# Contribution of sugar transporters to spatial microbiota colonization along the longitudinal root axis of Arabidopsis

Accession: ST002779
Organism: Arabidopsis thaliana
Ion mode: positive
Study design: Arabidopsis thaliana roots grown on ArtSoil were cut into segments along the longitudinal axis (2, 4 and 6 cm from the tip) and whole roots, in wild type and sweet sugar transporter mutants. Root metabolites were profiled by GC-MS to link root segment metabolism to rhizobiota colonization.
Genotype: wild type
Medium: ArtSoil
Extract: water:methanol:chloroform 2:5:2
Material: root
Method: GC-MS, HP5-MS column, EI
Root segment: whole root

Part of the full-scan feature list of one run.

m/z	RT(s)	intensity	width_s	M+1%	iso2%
131.088	1390	1.2e4	2	-	-
109.104	1390	1.2e4	2	14	-
160.129	1390	1.0e4	2	-	-
163.153	1390	1.0e4	2	15	-
261.266	1390	9.6e3	2	22	-
149.137	1390	8.9e3	2	16	-
67.056	1390	8.9e3	2	11	-
457.402	1390	8.7e3	2	47	14
117.073	1390	7.4e3	2	-	-
203.186	1390	6.8e3	2	23	-
123.120	1390	6.6e3	2	11	-
83.088	1390	6.6e3	2	11	-
155.093	1390	5.7e3	2	-	-
175.153	1390	5.3e3	2	-	-
148.125	1390	5.1e3	2	-	-
177.170	1390	5.1e3	2	17	-
341.330	1390	4.7e3	2	-	-
215.186	1390	4.6e3	2	-	-
189.169	1390	4.5e3	2	23	-
201.170	1390	4.1e3	2	-	-
185.138	1390	4.0e3	2	-	-
171.122	1390	3.7e3	2	-	-
137.137	1390	3.6e3	2	-	-
247.250	1390	3.5e3	2	22	-
340.324	1390	3.4e3	2	-	-
144.096	1390	3.4e3	2	-	-
256.221	1390	3.3e3	2	-	-
158.113	1390	3.1e3	2	-	-
187.154	1390	3.1e3	2	-	-
105.073	1390	1.9e4	2	-	-
147.116	1390	1.8e4	1	-	-
107.089	1390	1.6e4	2	-	-
93.073	1390	1.3e4	2	-	-
135.120	1390	1.0e4	2	-	-
143.091	1390	1.0e4	2	-	-
213.170	1390	8.8e3	2	-	-
120.096	1390	8.6e3	2	-	-
173.138	1390	6.9e3	2	-	-
71.088	1390	6.6e3	2	-	-
217.201	1390	6.5e3	3	22	-
157.105	1390	6.1e3	2	-	-
146.111	1390	5.4e3	2	-	-
259.250	1390	5.0e3	2	-	-
111.120	1390	4.7e3	2	13	-
199.154	1390	4.4e3	2	-	-
106.079	1390	4.2e3	2	-	-
85.104	1390	4.0e3	2	-	-
134.112	1390	4.0e3	2	-	-
315.315	1390	3.8e3	2	32	-
122.110	1390	3.6e3	2	-	-
132.095	1390	3.4e3	3	-	-
108.095	1390	3.3e3	2	-	-
273.266	1390	3.3e3	2	-	-
115.058	1390	3.2e3	3	-	-
229.202	1390	3.2e3	2	22	-
328.040	1390	3.0e3	4	-	-
92.063	1390	2.8e3	2	-	-
162.143	1390	2.8e3	2	-	-
118.079	1390	2.7e3	2	-	-
233.234	1390	3.0e3	2	-	-
207.165	1390	3.0e3	6	-	-
289.298	1390	3.0e3	2	24	-
327.040	1390	8.9e3	4	-	-
207.215	1391	2.8e3	3	-	-
343.045	1391	3.6e3	7	-	-
133.020	1391	7.3e3	83	-	-
257.118	1391	1.9e4	2	-	-
232.122	1391	1.3e4	2	23	8
361.180	1391	1.0e4	2	-	-
159.073	1391	9.2e3	2	-	-
243.112	1391	7.7e3	2	25	-
204.106	1391	5.3e3	3	-	-
218.115	1391	4.4e3	2	-	-
362.179	1391	4.0e3	2	-	-
73.126	1391	3.6e3	5	-	-
117.040	1391	3.3e3	2	-	-
217.109	1392	1.5e4	3	-	-
169.074	1392	4.4e3	2	-	-
193.001	1392	4.3e3	16	-	-
218.112	1392	4.2e3	3	-	-
271.126	1392	3.4e3	2	-	-
191.096	1392	4.5e3	4	24	-
103.059	1392	3.5e3	5	-	-
267.016	1392	5.6e3	30	-	-
207.164	1393	3.0e3	2	-	-
329.044	1393	3.0e3	11	31	-
343.041	1394	3.7e3	2	-	-
207.167	1394	2.9e3	2	-	-
119.002	1394	3.1e3	26	-	-
295.113	1395	4.0e3	2	29	-
369.134	1395	3.1e3	2	-	-
221.091	1395	7.9e3	3	24	17
328.043	1395	3.2e3	6	-	-
343.048	1396	3.5e3	5	-	-
207.166	1397	3.1e3	6	-	-
172.129	1401	4.9e3	2	-	-
80.060	1401	3.8e3	2	-	-
203.185	1401	3.6e3	2	-	-
331.252	1401	3.1e3	2	-	-
67.056	1401	2.5e4	2	9	-
143.091	1401	2.3e4	2	-	-
109.104	1401	2.2e4	2	-	-
173.138	1401	2.2e4	2	-	-
215.186	1401	2.1e4	2	23	-
354.339	1401	2.0e4	2	-	-
282.242	1401	1.9e4	2	-	-
157.106	1401	1.8e4	2	-	-
199.154	1401	1.7e4	2	-	-
117.073	1401	1.6e4	2	-	-
135.120	1401	1.6e4	2	18	-
469.401	1401	1.6e4	2	40	11
254.209	1401	1.5e4	2	-	-
271.251	1401	1.3e4	2	27	-
185.138	1401	1.3e4	2	-	-
352.320	1401	1.3e4	2	-	-
158.113	1401	1.2e4	2	-	-
123.120	1401	1.2e4	2	16	-
160.127	1401	1.2e4	2	-	-
281.234	1401	1.2e4	2	-	-
227.186	1401	1.1e4	2	-	-
71.088	1401	1.1e4	2	6	-
187.154	1401	1.0e4	2	-	-
146.111	1401	1.0e4	2	-	-
267.219	1401	9.9e3	2	30	-
201.169	1401	9.9e3	2	24	-
283.248	1401	9.8e3	2	23	-
241.202	1401	9.3e3	2	-	-
169.107	1401	9.0e3	2	-	-
189.169	1401	8.6e3	2	17	-
197.137	1401	8.4e3	2	-	-
229.202	1401	8.0e3	2	21	-
132.096	1401	7.7e3	2	-	-
175.153	1401	7.6e3	2	22	-
243.218	1401	7.6e3	2	20	-
144.096	1401	7.1e3	2	-	-
240.194	1401	6.8e3	2	-	-
295.252	1401	6.6e3	2	-	-
163.153	1401	6.5e3	2	19	-
94.079	1401	6.4e3	2	-	-
217.200	1401	6.2e3	2	18	-
309.267	1401	6.2e3	2	-	-
296.258	1401	6.1e3	2	-	-
92.062	1401	5.8e3	2	-	-
139.152	1401	5.8e3	2	13	-
345.268	1401	5.7e3	2	30	-
183.122	1401	5.6e3	2	-	-
115.059	1401	5.6e3	2	-	-
342.250	1401	5.5e3	2	-	-
96.094	1401	5.5e3	2	-	-
366.338	1401	5.2e3	2	21	-
226.177	1401	4.9e3	2	-	-
186.144	1401	4.7e3	2	-	-
200.160	1401	4.7e3	2	-	-
61.013	1401	4.6e3	3	-	-
122.110	1401	4.4e3	2	-	-
110.110	1401	4.0e3	2	-	-
330.247	1401	3.9e3	2	-	-
103.058	1401	3.8e3	3	-	-
118.079	1401	3.7e3	2	-	-
386.314	1401	3.6e3	2	34	-
371.290	1401	3.5e3	2	-	-
142.082	1401	3.3e3	3	-	-
329.043	1401	3.0e3	13	-	-
291.223	1401	2.9e3	2	-	-
85.103	1401	2.7e3	3	-	-
231.217	1401	2.7e3	2	-	-
170.112	1401	2.7e3	2	-	-
116.065	1401	2.7e3	2	-	-
161.137	1401	2.2e4	2	17	-
121.105	1401	2.1e4	2	-	-
97.104	1401	2.1e4	2	9	-
372.296	1401	1.6e4	2	32	10
343.256	1401	1.5e4	2	-	-
120.096	1401	1.4e4	2	-	-
171.122	1401	1.3e4	2	-	-
257.233	1401	1.3e4	2	20	-
211.155	1401	1.3e4	2	-	-
155.092	1401	1.1e4	2	-	-
239.187	1401	1.0e4	2	-	-
228.193	1401	1.0e4	2	-	-
149.136	1401	1.0e4	2	15	-
344.261	1401	9.7e3	2	-	-
214.175	1401	8.1e3	2	-	-
353.330	1401	7.0e3	2	-	-
137.136	1401	6.9e3	2	-	-
212.161	1401	6.7e3	2	-	-
225.170	1401	6.7e3	2	-	-
254.027	1401	5.5e3	107	-	-
342.247	1401	5.2e3	2	-	-
273.265	1401	5.2e3	2	24	-
174.142	1401	4.9e3	2	-	-
128.065	1401	4.2e3	2	-	-
386.310	1401	4.1e3	1	30	-
371.287	1401	4.1e3	2	-	-
365.332	1401	4.1e3	2	-	-
156.096	1401	4.0e3	2	-	-
196.132	1401	3.8e3	2	-	-
242.208	1401	3.6e3	1	-	-
182.117	1401	3.6e3	2	-	-
141.075	1401	3.3e3	2	-	-
65.041	1401	3.2e3	2	-	-
198.143	1401	3.1e3	1	-	-
181.109	1401	3.1e3	2	-	-
188.160	1401	3.0e3	2	-	-
111.119	1401	3.0e3	2	-	-
177.169	1401	3.0e3	2	-	-
151.153	1401	2.9e3	2	-	-
193.004	1402	3.8e3	2	-	-
343.044	1402	3.7e3	5	-	-
328.039	1402	3.3e3	8	-	-
346.097	1402	3.3e3	40	34	-
197.083	1403	3.2e3	60	-	-
207.167	1404	2.9e3	2	-	-
327.038	1406	9.4e3	18	-	-
207.164	1406	2.8e3	2	-	-
328.045	1407	3.0e3	3	-	-
193.004	1408	3.7e3	3	-	-
207.167	1409	2.8e3	3	-	-
328.040	1411	2.9e3	4	-	-
393.172	1411	1.0e4	2	42	18
450.223	1411	6.9e3	2	47	23
361.179	1411	4.8e3	3	-	-
321.130	1411	4.2e3	2	26	14
217.100	1412	8.0e3	4	-	-
326.978	1413	6.4e3	1	-	-
329.042	1413	3.3e3	2	-	-
267.014	1413	8.1e3	7	-	-
343.036	1413	5.2e3	1	-	-
221.091	1413	2.4e4	3	23	13
503.123	1413	1.1e4	3	50	36
369.132	1413	4.3e3	3	39	-
401.002	1413	4.3e3	3	-	-
207.164	1413	3.4e3	10	-	-
328.034	1413	3.1e3	1	-	-
295.112	1413	7.0e3	3	32	-
324.998	1413	5.6e3	23	26	-
147.178	1413	2.8e3	20	-	-
328.041	1415	3.2e3	4	-	-
343.039	1417	3.8e3	2	-	-
329.042	1417	2.8e3	6	-	-
343.043	1417	3.9e3	2	-	-
193.000	1418	3.9e3	3	-	-
217.104	1420	3.8e3	1	-	-
343.045	1421	3.5e3	3	-	-
217.099	1422	3.5e3	2	-	-
482.406	1424	8.2e3	2	45	-
269.231	1424	2.8e3	2	-	-
71.087	1424	2.3e4	2	8	-
274.271	1424	7.8e3	2	-	-
216.189	1424	4.8e3	2	-	-
235.246	1424	4.5e3	2	-	-
291.221	1424	4.4e3	2	33	-
195.122	1424	3.6e3	2	-	-
139.151	1424	3.3e3	2	-	-
329.040	1424	2.9e3	5	-	-
117.072	1424	2.3e4	2	-	-
123.119	1424	2.1e4	2	13	-
83.087	1424	2.0e4	2	10	-
146.111	1424	1.9e4	2	-	-
175.152	1424	1.8e4	2	20	-
215.184	1424	1.8e4	2	-	-
77.038	1424	1.8e4	3	-	-
355.344	1424	1.5e4	2	-	-
199.153	1424	1.5e4	2	-	-
201.168	1424	1.5e4	2	21	-
132.095	1424	1.4e4	2	-	-
354.336	1424	1.4e4	2	-	-
106.078	1424	1.3e4	2	-	-
134.111	1424	1.3e4	2	-	-
329.328	1424	1.3e4	2	30	-
259.248	1424	1.3e4	2	18	-
137.135	1424	1.2e4	2	18	-
214.174	1424	1.1e4	2	-	-
174.143	1424	1.1e4	2	-	-
368.351	1424	1.0e4	2	29	-
158.111	1424	1.0e4	2	-	-
162.142	1424	9.9e3	3	-	-
303.310	1424	9.4e3	2	27	-
283.248	1424	8.6e3	2	31	-
228.192	1424	8.5e3	2	-	-
115.058	1424	8.1e3	2	-	-
200.160	1424	7.8e3	2	-	-
288.286	1424	7.2e3	2	-	-
151.151	1424	7.1e3	2	14	-
231.216	1424	6.9e3	2	24	-
234.239	1424	6.6e3	2	-	-
302.303	1424	6.0e3	2	-	-
156.095	1424	5.3e3	2	-	-
103.057	1424	5.1e3	2	-	-
183.122	1424	5.0e3	2	-	-
181.108	1424	4.8e3	2	-	-
253.200	1424	4.6e3	2	-	-
353.329	1424	4.5e3	1	-	-
196.131	1424	4.3e3	2	-	-
116.064	1424	4.3e3	2	-	-
301.296	1424	4.2e3	2	-	-
339.313	1424	3.9e3	2	-	-
179.183	1424	3.9e3	2	-	-
89.043	1424	3.3e3	2	-	-
289.293	1424	3.2e3	2	-	-
239.185	1424	3.2e3	2	-	-
327.311	1424	2.9e3	2	-	-
281.224	1424	2.9e3	2	-	-
154.081	1424	2.8e3	6	-	-
127.052	1424	2.8e3	2	-	-
243.215	1424	2.8e3	2	-	-
217.200	1425	2.4e4	2	20	-
203.184	1425	2.2e4	2	20	-
157.105	1425	2.0e4	2	-	-
155.092	1425	2.0e4	2	-	-
85.103	1425	1.9e4	2	8	-
97.103	1425	1.8e4	2	9	-
148.126	1425	1.7e4	2	-	-
189.168	1425	1.7e4	2	21	-
177.168	1425	1.6e4	2	16	-
111.119	1425	1.5e4	2	11	-
171.121	1425	1.5e4	2	-	-
185.137	1425	1.3e4	2	-	-
261.264	1425	1.2e4	2	22	-
162.141	1425	1.2e4	1	-	-
245.232	1425	1.2e4	2	25	-
247.248	1425	1.1e4	2	28	-
144.095	1425	1.1e4	2	-	-
108.094	1425	1.1e4	2	-	-
229.200	1425	1.1e4	2	22	-
187.152	1425	1.0e4	2	-	-
118.079	1425	9.3e3	2	-	-
191.184	1425	8.8e3	2	19	-
273.264	1425	8.7e3	2	-	-
94.078	1425	8.4e3	2	-	-
287.280	1425	8.4e3	2	-	-
227.185	1425	8.4e3	2	-	-
92.062	1425	8.4e3	2	-	-
136.125	1425	7.9e3	2	-	-
125.135	1425	7.5e3	2	-	-
241.200	1425	7.4e3	2	-	-
172.127	1425	6.2e3	2	-	-
345.268	1425	5.7e3	2	37	-
205.199	1425	5.5e3	2	22	-
233.231	1425	5.3e3	2	-	-
128.065	1425	5.2e3	2	-	-
221.230	1425	4.9e3	2	-	-
165.167	1425	4.8e3	2	17	-
80.060	1425	4.7e3	3	-	-
142.081	1425	4.7e3	2	-	-
219.215	1425	4.4e3	2	24	-
207.214	1425	4.2e3	3	-	-
186.143	1425	4.1e3	2	-	-
370.367	1425	4.1e3	2	35	-
484.419	1425	4.1e3	3	-	-
341.327	1425	4.0e3	2	-	-
182.115	1425	4.0e3	2	-	-
101.044	1425	3.9e3	3	-	-
141.075	1425	3.8e3	3	-	-
257.228	1425	3.4e3	2	-	-
254.208	1425	3.4e3	2	-	-
485.427	1425	3.3e3	3	-	-
188.157	1425	3.3e3	3	-	-
342.334	1425	3.0e3	2	-	-
168.099	1425	3.0e3	2	-	-
242.206	1425	2.9e3	2	-	-
369.353	1425	2.9e3	2	-	-
328.319	1425	2.8e3	2	-	-
260.251	1425	2.8e3	2	-	-
327.036	1425	9.3e3	52	35	-
367.345	1425	7.6e3	2	-	-
395.377	1425	7.3e3	2	-	-
197.137	1425	7.1e3	2	-	-
169.107	1425	7.1e3	2	-	-
99.119	1425	3.9e3	2	-	-
193.199	1425	3.1e3	2	-	-
61.012	1425	5.8e3	3	-	-
343.046	1425	3.5e3	4	-	-
70.076	1425	2.7e3	2	-	-
403.053	1425	3.3e3	33	-	-
217.102	1426	4.2e3	9	-	-
406.095	1426	2.7e3	51	-	-
193.001	1427	4.0e3	3	-	-
329.042	1428	3.1e3	27	-	-
192.999	1429	4.1e3	4	-	-
215.185	1430	4.0e3	2	-	-
488.453	1430	2.8e3	2	39	19
217.105	1430	4.3e3	3	-	-
129.074	1431	2.9e3	4	-	-
343.046	1432	3.4e3	5	-	-
217.102	1434	3.7e3	4	-	-
218.208	1436	3.9e3	2	20	-
328.040	1437	3.2e3	16	-	-
207.167	1439	2.9e3	1	-	-
217.103	1441	3.5e3	13	-	-
193.001	1441	3.9e3	11	-	-
193.002	1442	3.9e3	5	-	-
415.051	1444	2.7e3	6	-	-
119.002	1445	3.0e3	71	-	-
217.105	1450	3.2e3	2	-	-
193.000	1450	4.1e3	5	-	-
221.090	1452	6.7e3	3	-	-
343.045	1453	3.4e3	13	-	-
193.002	1453	4.0e3	3	-	-
403.055	1453	2.8e3	13	-	-
